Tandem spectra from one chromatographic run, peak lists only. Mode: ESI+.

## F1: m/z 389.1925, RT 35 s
m/z (Th)  Abundance
121.0286  76
165.0550  20
182.0815  100
317.1142  4

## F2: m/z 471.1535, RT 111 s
m/z (Th)  Abundance
149.0961  4
197.0494  7
215.0596  9
219.0181  14
223.0645  9
237.0281  15
241.0748  5
245.0853  4
263.0951  10
281.1057  13
299.1171  6
305.1057  6
341.0906  5
425.1486  100
443.1588  6
471.1509  2

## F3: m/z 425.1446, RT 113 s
m/z (Th)  Abundance
115.9715  1
240.2289  1
245.1154  1
256.1547  2
263.0890  7
301.1758  3
305.1462  6
324.1420  5
365.1691  36
384.1637  2
425.1436  100

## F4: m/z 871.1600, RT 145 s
m/z (Th)  Abundance
127.8510  4
154.8152  4
167.1329  4
385.0234  70
386.8245  5
397.0241  8
403.0342  100
409.0225  29
415.0331  28
421.0448  15
426.0638  5
427.0334  21
430.5229  4
446.3174  5
469.0424  8
487.0511  5
687.1000  6
709.0524  5
713.1680  4
723.1239  8
825.1555  22

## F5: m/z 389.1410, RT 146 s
m/z (Th)  Abundance
75.9804  3
116.9047  4
188.0347  20
206.0453  8
244.9091  4
303.1418  18
345.1522  72
357.1080  21
385.8542  5
389.1397  100

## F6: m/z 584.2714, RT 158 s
m/z (Th)  Abundance
81.0338  3
145.0288  5
163.0393  100
164.0425  25
165.0441  11
181.0503  4
207.1387  6
307.0818  4
325.0922  4
327.0975  3

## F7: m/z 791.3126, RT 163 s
m/z (Th)  Abundance
84.0746  3
148.0368  5
179.0554  96
180.0634  19
219.0128  3
248.0656  5
248.0895  100
377.1089  4
405.1632  12
619.4888  4
759.2764  4
791.3041  18

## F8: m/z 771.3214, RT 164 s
m/z (Th)  Abundance
104.9584  4
136.0762  10
145.0286  16
177.0550  100
182.0816  52
194.0811  25
200.0915  6
207.0663  6
212.0917  26
283.0599  16
283.1098  5
302.7719  4
309.0785  5
311.1003  6
313.0716  31
313.1111  5
321.0995  5
337.0721  17
339.0995  10
341.1153  10
343.1310  6
357.1063  5
371.1263  17
373.1408  20
433.1103  7
508.1703  8
517.4098  5
540.1997  8

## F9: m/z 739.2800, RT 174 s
m/z (Th)  Abundance
187.1108  6
222.7871  6
279.3051  6
295.1079  8
297.6960  6
327.7162  6
341.1140  8
347.7124  6
367.0938  6
368.1017  60
369.1091  70
399.1199  100
400.1277  52
401.1370  9
497.4313  6
534.1881  13
566.2142  13
703.6353  6

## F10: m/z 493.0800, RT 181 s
m/z (Th)  Abundance
85.0285  1
139.0152  1
160.9977  4
179.0081  12
196.9744  14
243.0842  10
250.7398  1
254.9895  1
255.0160  36
261.0950  9
272.9820  20
341.0607  6
417.0688  28
493.0772  100

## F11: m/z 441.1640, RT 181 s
m/z (Th)  Abundance
377.1114  17
379.1257  4
409.1376  100
441.1635  13

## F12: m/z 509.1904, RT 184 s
m/z (Th)  Abundance
98.9756  7
143.0019  3
158.9966  7
177.0075  3
219.0169  9
237.0278  9
331.1428  27
349.1539  46
463.1854  100

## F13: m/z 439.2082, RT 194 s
m/z (Th)  Abundance
110.0605  4
135.0682  7
163.0624  15
180.0661  5
182.0825  4
185.0844  7
186.0912  4
216.0654  6
229.0979  24
230.1050  7
243.1118  15
244.1215  6
245.0918  34
256.0849  17
257.0927  27
258.0756  8
258.1011  9
271.1078  100
272.1160  6
273.0883  4
274.0707  4
276.0883  9
281.0914  27
287.1035  51
289.1180  6
290.1016  4
292.0806  8
299.1028  36
300.1104  17
304.0806  17
305.1116  9
316.1025  5
317.1124  29
318.1208  26
335.1234  24
367.1726  6

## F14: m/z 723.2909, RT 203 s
m/z (Th)  Abundance
173.0958  2
187.1111  2
248.0921  3
280.1192  5
287.1046  3
301.1185  2
306.0967  11
456.1558  2
502.1633  7
534.1875  26
566.2141  100

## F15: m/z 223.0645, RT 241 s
m/z (Th)  Abundance
91.0576  5
123.9297  3
136.0226  3
207.0331  4
209.0120  18
218.8143  4
223.0640  100

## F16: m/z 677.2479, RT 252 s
m/z (Th)  Abundance
96.1143  2
142.8401  3
306.8967  3
352.8197  2
432.1811  4
470.1581  25
487.1572  4
497.1454  6
498.1580  4
502.1855  48
515.1561  5
518.2184  6
530.1790  17
589.2334  4
606.2286  5
616.2166  16
631.2446  5
634.2285  25
635.2362  48
677.2462  100

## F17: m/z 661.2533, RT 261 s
m/z (Th)  Abundance
156.9213  2
431.1669  2
452.6683  2
472.1762  16
473.1799  3
515.1912  2
531.2244  4
556.2004  4
559.2209  52
587.2129  11
618.2330  4
619.2411  100
661.2527  52

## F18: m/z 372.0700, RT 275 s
m/z (Th)  Abundance
98.9843  100
174.9925  37
251.0000  18
327.0083  9

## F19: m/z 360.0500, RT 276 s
m/z (Th)  Abundance
98.9843  100
174.9923  25
176.9895  13
250.9998  7
252.9973  13
329.0047  7

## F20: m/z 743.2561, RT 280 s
m/z (Th)  Abundance
473.9796  2
497.1816  17
536.1984  2
643.2397  11
644.2505  9
657.2541  10
665.2227  8
675.2676  100
697.2425  7

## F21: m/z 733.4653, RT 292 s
m/z (Th)  Abundance
184.0737  12
247.1315  26
301.1776  26
391.2267  6
604.5319  7
733.4666  100

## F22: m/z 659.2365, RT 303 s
m/z (Th)  Abundance
441.7032  3
480.4491  3
497.3665  2
512.1746  3
513.1816  4
525.1739  18
531.1241  3
567.1909  3
599.2133  36
617.2306  9
627.2054  21
647.4584  2
659.2348  100

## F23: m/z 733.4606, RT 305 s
m/z (Th)  Abundance
134.9816  4
137.0604  4
178.0335  4
184.0733  44
191.9575  4
226.9087  4
247.1299  5
301.1761  29
335.1628  5
439.1908  5
604.5361  7
621.4822  6
733.4702  100

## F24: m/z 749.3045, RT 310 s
m/z (Th)  Abundance
95.0854  4
162.0550  14
184.0735  9
194.0822  13
223.0874  4
223.1230  19
239.1180  9
241.0972  11
251.1178  21
253.1343  20
269.1289  17
270.1359  24
279.1127  47
281.1277  8
283.1081  4
297.1234  55
303.0960  17
311.1027  95
311.1346  4
313.0822  10
313.1546  10
329.0770  5
331.0920  7
339.1345  100
341.1515  15
345.1088  13
347.0894  3
349.1039  11
357.1452  63
391.1124  14
577.5201  14
583.2219  4
643.2399  16
675.2676  32
685.2554  13
717.2776  13

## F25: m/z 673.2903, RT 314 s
m/z (Th)  Abundance
86.0968  3
169.0758  2
184.0738  45
185.0770  5
253.1335  33
400.1660  5
404.1973  19
460.1874  10
467.2106  4
481.2223  3
492.2129  20
507.2030  6
521.2151  3
531.2070  5
539.2278  9
549.2120  19
553.2431  5
554.2523  4
555.2396  3
563.2295  13
565.2488  5
581.2387  15
591.2239  5
609.2383  4
613.2667  24
623.2501  16
641.2614  100
655.3970  5
673.2983  7

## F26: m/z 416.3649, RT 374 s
m/z (Th)  Abundance
150.0676  21
151.0755  100
152.0824  12
177.0907  7
178.0949  4
191.1067  27
192.1109  2
205.1225  4
416.3648  57

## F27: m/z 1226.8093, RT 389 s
m/z (Th)  Abundance
153.0548  3
181.0497  10
191.1068  3
209.1176  41
219.1746  24
237.1124  100
293.1441  3
293.1747  34
1092.4226  2

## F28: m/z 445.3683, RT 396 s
m/z (Th)  Abundance
81.0701  41
83.0493  12
83.0858  59
85.1015  9
93.0702  8
95.0857  39
97.1012  34
109.1013  28
111.1169  13
121.1013  7
123.0810  8
123.1167  8
135.0806  14
135.1171  7
137.0598  28
139.0757  49
149.0964  10
151.0756  11
157.1007  7
161.0961  9
163.0752  8
165.0911  100
167.0708  24
171.1171  39
179.0703  37
181.0860  29
185.1326  29
191.1066  12
202.0995  29
203.1070  24
205.1231  9
231.1388  14
263.1650  8
399.3645  36
427.3579  40
445.3651  68

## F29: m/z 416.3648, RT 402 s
m/z (Th)  Abundance
122.0727  3
123.0805  3
150.0678  21
151.0756  100
152.0824  10
164.0836  4
177.0912  6
178.0949  3
191.1069  28
192.1103  2
205.1227  4
416.3654  72

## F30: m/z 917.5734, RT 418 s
m/z (Th)  Abundance
295.2698  6
316.3647  7
501.2265  8
503.2434  15
547.2357  70
551.2643  14
565.2501  8
579.2580  11
606.2476  12
607.2573  100
639.2799  32
869.1796  8

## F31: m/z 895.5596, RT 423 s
m/z (Th)  Abundance
79.0408  3
273.8004  3
286.7791  3
301.0801  5
396.1602  3
428.5027  3
487.2387  4
525.2185  5
542.2138  5
543.2236  100
556.6204  4
574.2448  4
575.2480  30
585.2375  20
617.2596  6

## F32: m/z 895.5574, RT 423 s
m/z (Th)  Abundance
137.8877  3
141.9905  3
162.1420  3
255.1495  4
265.8932  3
317.9736  4
322.2972  4
423.9812  3
515.2286  7
525.2116  4
537.6374  4
542.2195  6
543.1470  5
543.2242  100
575.2468  41
585.2339  17
592.0506  4
766.7659  4

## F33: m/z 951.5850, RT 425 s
m/z (Th)  Abundance
136.8386  5
265.1333  10
267.1485  12
297.1234  8
323.3882  6
325.1547  26
475.9370  6
511.2311  6
525.2426  6
553.2446  24
554.2311  6
595.2554  42
613.2656  25
641.2611  100
685.1232  6
919.5546  29

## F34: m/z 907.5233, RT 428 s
m/z (Th)  Abundance
441.1895  3
467.1710  2
469.1898  2
495.1666  9
496.1694  13
541.2105  10
553.2048  2
569.2036  100
597.2000  17
601.2289  2
628.2133  16
629.2218  38

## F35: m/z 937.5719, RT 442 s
m/z (Th)  Abundance
95.9900  4
243.9508  4
253.1339  23
389.1731  8
398.0971  5
400.1650  16
404.1976  93
432.1927  15
460.1874  6
492.2130  100
523.2319  33
549.2183  5
599.2491  27
609.2338  14
627.2460  95
659.2698  47

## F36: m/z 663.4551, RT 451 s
m/z (Th)  Abundance
251.0465  3
327.0784  36
383.1415  54
439.2040  71
495.2667  100
551.3295  45
607.3920  22
663.4555  4

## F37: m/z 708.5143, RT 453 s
m/z (Th)  Abundance
134.9818  8
327.0780  17
383.1415  34
439.2039  64
495.2666  100
551.3292  45
596.4727  8
607.3923  46
663.4540  30

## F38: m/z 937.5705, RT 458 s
m/z (Th)  Abundance
85.0771  4
96.1302  4
234.2065  4
253.1345  32
348.3851  5
400.1690  8
404.1966  88
432.1926  11
460.1874  5
492.2133  100
523.2330  35
526.9380  5
540.2434  5
541.5284  4
599.2495  24
609.2368  7
627.2466  90
634.1928  4
651.1419  4
659.2760  44

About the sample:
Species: Cucumis melo (melon)
MS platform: Q Exactive
Time: 5 days
Material: leaves
Treatment: co-inoculation Pseudomonas chlororaphis 1606 + Bacillus subtilis 3610
Dataset: bacterized leaves
